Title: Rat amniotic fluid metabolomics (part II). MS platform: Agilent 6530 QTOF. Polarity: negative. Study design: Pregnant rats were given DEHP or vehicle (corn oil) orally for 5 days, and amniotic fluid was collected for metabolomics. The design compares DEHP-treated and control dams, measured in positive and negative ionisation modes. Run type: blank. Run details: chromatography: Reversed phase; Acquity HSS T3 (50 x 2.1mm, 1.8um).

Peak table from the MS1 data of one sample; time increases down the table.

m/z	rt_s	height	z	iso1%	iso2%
287.835	1643	1.4e3	-	-	-
284.879	1645	3.8e3	-	-	-
259.871	1647	1.6e3	-	-	-
166.923	1647	1.5e3	-	-	-
195.812	1648	1.4e3	-	-	-
682.591	1652	5.7e3	1	48	44
692.621	1652	3.3e3	-	-	-
230.871	1656	4.6e3	-	-	-
199.850	1658	2.1e3	-	-	-
859.536	1661	1.4e3	-	-	-
260.900	1662	1.4e3	-	-	-
162.840	1665	2.0e3	-	-	-
201.886	1665	2.4e3	-	-	-
159.947	1666	1.4e3	-	-	-
927.677	1667	2.9e3	-	-	-
849.663	1667	2.3e3	1	55	-
197.809	1667	1.8e3	-	-	-
379.270	1667	1.6e3	-	-	-
195.812	1667	1.5e3	-	-	-
989.649	1668	1.9e3	1	50	-
928.681	1668	1.8e3	-	-	-
115.921	1670	3.1e3	-	-	-
682.591	1672	1.0e4	1	47	41
692.621	1672	4.1e3	1	50	16
259.872	1674	1.6e3	-	-	-
260.902	1678	1.6e3	-	-	-
284.877	1679	3.7e3	-	-	-
249.844	1680	1.8e3	-	-	-
417.241	1682	1.5e3	-	-	-
201.886	1684	2.3e3	-	-	-
792.580	1686	2.6e3	1	50	29
657.523	1690	2.7e3	1	43	50
780.576	1690	1.4e3	1	64	-
670.590	1692	1.6e3	1	51	52
766.566	1693	2.9e3	-	-	-
284.878	1693	3.2e3	-	-	-
767.568	1693	2.3e3	-	-	-
259.871	1695	1.5e3	-	-	-
896.676	1696	1.7e3	1	62	-
209.834	1697	1.5e3	-	-	-
